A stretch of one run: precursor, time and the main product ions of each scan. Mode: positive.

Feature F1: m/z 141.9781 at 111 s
103.066 (511) / 105.868 (54) / 115.069 (1000) / 116.072 (435) / 118.961 (413)

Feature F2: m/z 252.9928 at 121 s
51.901 (143) / 72.998 (279) / 94.073 (271) / 94.932 (286) / 104.065 (243) / 111.027 (243) / 115.980 (307) / 135.984 (300) / 138.983 (229) / 149.008 (243) / 155.939 (329) / 165.888 (164) / 168.953 (357) / 180.941 (229) / 182.944 (200) / 183.946 (307) / 198.957 (1000) / 200.953 (250) / 201.000 (221) / 203.965 (164) / 208.990 (379) / 214.943 (229) / 216.974 (600) / 217.962 (229) / 218.968 (264) / 223.908 (243) / 225.164 (300) / 234.983 (921)

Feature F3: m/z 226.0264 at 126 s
65.076 (370) / 98.973 (478) / 103.959 (435) / 107.102 (489) / 116.985 (500) / 118.920 (315) / 120.938 (293) / 120.968 (402) / 122.967 (326) / 126.984 (315) / 127.979 (457) / 135.025 (565) / 138.982 (543) / 141.858 (435) / 154.974 (478) / 156.999 (870) / 158.943 (261) / 159.132 (348) / 161.977 (337) / 162.958 (359) / 163.928 (315) / 166.982 (1000) / 170.928 (391) / 175.012 (467) / 184.992 (500) / 193.021 (359) / 197.096 (391) / 209.973 (522)

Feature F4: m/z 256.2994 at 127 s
152.975 (517) / 160.012 (374) / 166.990 (428) / 169.956 (374) / 185.955 (209) / 194.987 (352) / 199.184 (406) / 200.947 (472) / 201.972 (527) / 218.968 (286) / 236.972 (330) / 246.938 (406) / 252.987 (1000)

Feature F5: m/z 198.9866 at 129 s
53.910 (268) / 97.956 (186) / 116.998 (464) / 120.974 (402) / 122.961 (443) / 129.040 (402) / 129.089 (587) / 134.958 (804) / 138.967 (835) / 138.990 (289) / 139.971 (361) / 140.090 (371) / 140.977 (361) / 156.986 (1000) / 157.010 (752) / 174.997 (722) / 177.056 (217) / 180.976 (423)

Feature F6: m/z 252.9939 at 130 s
105.083 (296) / 119.973 (216) / 122.985 (278) / 130.955 (204) / 131.105 (265) / 140.933 (247) / 152.968 (222) / 152.995 (333) / 156.992 (167) / 165.922 (247) / 168.989 (253) / 171.133 (148) / 179.930 (198) / 198.957 (1000) / 199.954 (210) / 200.951 (296) / 201.946 (302) / 205.098 (198) / 207.013 (185) / 211.105 (271) / 216.972 (654) / 217.040 (321) / 217.985 (241) / 218.959 (259) / 234.983 (839) / 236.975 (216)

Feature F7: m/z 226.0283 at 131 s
98.971 (378) / 99.059 (134) / 104.973 (403) / 107.959 (428) / 109.018 (412) / 110.987 (378) / 116.987 (403) / 120.976 (437) / 122.989 (378) / 126.987 (672) / 128.981 (403) / 130.964 (210) / 130.994 (302) / 135.041 (286) / 138.982 (1000) / 143.883 (50) / 146.953 (277) / 149.033 (269) / 157.002 (353) / 162.936 (269) / 174.972 (454) / 178.954 (294) / 183.982 (294) / 184.993 (479) / 206.964 (311)

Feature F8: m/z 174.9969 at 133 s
105.087 (123) / 115.988 (338) / 116.944 (227) / 116.990 (416) / 118.953 (234) / 120.968 (221) / 122.964 (675) / 124.994 (299) / 135.015 (273) / 138.970 (422) / 139.966 (97) / 140.978 (266) / 155.003 (234) / 156.982 (1000) / 157.981 (84) / 158.983 (266) / 172.992 (344) / 174.996 (240)

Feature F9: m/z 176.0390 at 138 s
87.948 (467) / 92.916 (337) / 110.072 (359) / 116.942 (207) / 116.990 (446) / 120.956 (565) / 120.974 (435) / 122.970 (315) / 139.982 (457) / 140.982 (511) / 142.982 (261) / 143.008 (435) / 143.127 (141) / 150.976 (359) / 156.992 (1000) / 174.133 (304)

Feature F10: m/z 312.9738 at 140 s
122.890 (245) / 131.950 (274) / 147.990 (304) / 167.049 (422) / 172.114 (402) / 188.032 (343) / 188.994 (363) / 191.203 (392) / 195.159 (422) / 200.952 (579) / 212.948 (539) / 215.056 (431) / 220.910 (333) / 237.991 (422) / 238.021 (588) / 243.910 (274) / 243.951 (510) / 253.928 (343) / 253.959 (422) / 254.950 (225) / 256.293 (422) / 257.042 (392) / 269.969 (490) / 276.943 (294) / 277.941 (333) / 290.929 (392) / 294.958 (1000) / 296.958 (304)

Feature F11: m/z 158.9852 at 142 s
88.965 (542) / 97.969 (542) / 97.976 (394) / 97.980 (500) / 106.979 (606) / 107.008 (660) / 108.012 (521) / 109.028 (489) / 109.114 (426) / 112.126 (596) / 115.982 (1000) / 116.944 (340) / 116.990 (351) / 120.960 (394) / 124.991 (500) / 125.987 (426) / 133.998 (564) / 134.959 (904) / 136.923 (223) / 137.010 (394) / 139.028 (479) / 142.998 (521) / 144.138 (85) / 145.989 (468)

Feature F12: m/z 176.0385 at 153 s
87.952 (281) / 102.109 (144) / 116.987 (294) / 117.149 (41) / 120.971 (253) / 134.965 (226) / 138.971 (548) / 139.968 (349) / 148.962 (294) / 156.985 (1000) / 157.994 (294) / 158.983 (343) / 168.989 (205) / 171.968 (247)

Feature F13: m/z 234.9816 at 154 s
60.946 (219) / 134.955 (352) / 138.984 (371) / 139.154 (133) / 149.955 (238) / 152.966 (381) / 156.992 (428) / 158.996 (438) / 161.979 (400) / 167.003 (257) / 168.995 (400) / 170.990 (419) / 192.991 (324) / 198.956 (1000) / 200.952 (219) / 216.970 (286)

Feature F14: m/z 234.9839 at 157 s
76.897 (57) / 101.962 (425) / 115.976 (387) / 125.987 (425) / 132.965 (311) / 134.000 (462) / 138.149 (76) / 138.978 (311) / 154.954 (245) / 164.921 (340) / 165.028 (85) / 165.051 (406) / 178.949 (358) / 184.009 (387) / 184.993 (104) / 185.947 (377) / 191.944 (472) / 195.939 (387) / 196.982 (302) / 198.963 (557) / 208.962 (585) / 216.968 (1000) / 234.983 (698)

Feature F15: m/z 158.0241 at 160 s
97.948 (267) / 97.972 (410) / 98.970 (335) / 106.978 (1000) / 107.003 (311) / 107.979 (280) / 111.977 (267) / 115.983 (833) / 116.987 (484) / 122.934 (161) / 124.989 (596) / 125.017 (236) / 126.986 (335) / 131.105 (205) / 133.997 (776) / 134.958 (193) / 135.006 (193) / 138.952 (211) / 143.003 (217) / 152.973 (248)

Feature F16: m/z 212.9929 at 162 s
87.952 (360) / 95.095 (272) / 104.970 (351) / 106.981 (544) / 115.969 (246) / 115.986 (368) / 116.949 (324) / 120.958 (149) / 122.987 (421) / 129.013 (377) / 133.949 (307) / 134.960 (351) / 138.983 (1000) / 140.997 (237) / 143.006 (404) / 151.960 (307) / 152.968 (237) / 157.005 (456) / 166.980 (298) / 167.096 (333) / 171.097 (167) / 178.920 (70) / 184.990 (342) / 206.924 (167)

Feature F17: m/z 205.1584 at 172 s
102.986 (385) / 116.947 (344) / 124.111 (62) / 138.985 (1000) / 154.996 (427) / 155.941 (52) / 156.995 (490) / 157.989 (396) / 166.053 (302) / 175.017 (583) / 183.000 (406) / 183.976 (562) / 184.009 (406) / 194.934 (292) / 200.972 (448)

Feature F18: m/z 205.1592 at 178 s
74.989 (54) / 88.963 (348) / 101.962 (511) / 104.975 (315) / 106.081 (359) / 116.947 (457) / 116.990 (359) / 117.089 (533) / 118.981 (337) / 120.980 (272) / 122.987 (391) / 126.990 (283) / 128.087 (500) / 133.096 (250) / 138.988 (1000) / 139.011 (413) / 141.986 (500) / 147.151 (283) / 148.962 (457) / 155.001 (315) / 156.997 (380) / 166.001 (348) / 166.982 (370) / 175.004 (467) / 194.956 (130)

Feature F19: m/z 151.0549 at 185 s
92.794 (333) / 116.948 (1000) / 134.961 (676)

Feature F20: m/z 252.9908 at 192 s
105.083 (166) / 134.958 (223) / 146.938 (306) / 158.954 (198) / 165.927 (325) / 167.974 (172) / 184.936 (185) / 198.957 (1000) / 199.952 (229) / 209.011 (159) / 216.967 (471) / 217.002 (248) / 218.967 (236) / 232.997 (140) / 234.982 (777) / 235.984 (57) / 236.890 (140) / 236.929 (223) / 236.990 (357) / 239.966 (306) / 242.232 (166) / 252.988 (261)

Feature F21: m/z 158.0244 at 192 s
92.061 (417) / 106.974 (885) / 107.003 (521) / 115.978 (510) / 122.934 (302) / 124.991 (417) / 133.995 (1000) / 134.097 (396) / 134.959 (771) / 136.874 (240) / 136.954 (438) / 142.079 (427)

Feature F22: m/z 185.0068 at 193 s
83.977 (554) / 97.007 (478) / 97.980 (391) / 99.960 (326) / 100.969 (370) / 101.962 (424) / 102.963 (511) / 103.022 (304) / 111.960 (185) / 113.980 (1000) / 115.982 (467) / 116.985 (326) / 120.967 (457) / 123.971 (457) / 124.993 (478) / 126.986 (337) / 128.981 (533) / 130.969 (348) / 131.991 (413) / 139.987 (359) / 155.011 (326) / 156.995 (326) / 175.006 (380)

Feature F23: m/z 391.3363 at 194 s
123.098 (185) / 131.898 (343) / 139.096 (294) / 149.047 (1000) / 150.048 (301) / 161.046 (199) / 164.094 (322) / 179.061 (240) / 230.092 (247) / 249.975 (431) / 250.006 (322) / 251.056 (281) / 268.956 (171) / 276.930 (260) / 293.276 (274) / 307.931 (349) / 320.926 (322) / 326.919 (144) / 334.150 (233) / 351.895 (178) / 368.921 (294) / 374.936 (308)

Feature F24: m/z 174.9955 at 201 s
87.950 (380) / 90.987 (283) / 112.969 (402) / 116.947 (304) / 118.983 (467) / 120.954 (435) / 120.971 (304) / 122.963 (293) / 138.970 (946) / 139.973 (652) / 140.975 (261) / 150.971 (446) / 156.983 (1000) / 158.979 (326) / 170.068 (500) / 170.983 (326) / 174.994 (424)

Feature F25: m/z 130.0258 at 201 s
79.984 (158) / 102.856 (869) / 116.944 (1000)

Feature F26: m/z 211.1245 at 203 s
88.963 (183) / 97.974 (624) / 104.973 (548) / 112.935 (258) / 122.985 (1000) / 123.989 (398) / 125.009 (387) / 128.078 (570) / 135.961 (441) / 144.012 (441) / 169.090 (290) / 176.130 (333) / 178.928 (495) / 180.029 (441) / 185.001 (484) / 196.951 (409)

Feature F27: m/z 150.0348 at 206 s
89.478 (449) / 134.106 (439) / 134.959 (1000) / 138.967 (377)

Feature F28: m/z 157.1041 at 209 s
97.971 (370) / 115.980 (353) / 116.947 (370) / 124.989 (1000) / 128.974 (370) / 135.989 (479)

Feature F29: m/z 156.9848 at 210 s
88.972 (589) / 97.972 (1000) / 98.971 (509) / 106.980 (464) / 107.007 (420) / 108.008 (464) / 115.079 (312) / 115.981 (750) / 116.979 (455) / 116.994 (982) / 117.973 (339) / 122.956 (393) / 124.993 (420) / 133.995 (759) / 134.959 (438) / 134.990 (384) / 146.984 (357) / 154.927 (295) / 154.971 (366)

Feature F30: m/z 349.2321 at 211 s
97.060 (382) / 97.074 (391) / 165.161 (255) / 187.004 (273) / 187.945 (173) / 192.908 (354) / 199.918 (600) / 205.809 (200) / 210.911 (218) / 230.950 (345) / 233.155 (391) / 240.914 (345) / 250.905 (227) / 251.927 (509) / 258.906 (309) / 272.926 (427) / 281.938 (318) / 331.187 (227) / 349.232 (1000)

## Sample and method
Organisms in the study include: Acropora, Porites
Instrument: maXis
Method: maXis qTOF positive mode
Material: coral or algae tissue disc
Extract: 70% methanol
Setting: Vostok island
Transect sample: C
Dataset: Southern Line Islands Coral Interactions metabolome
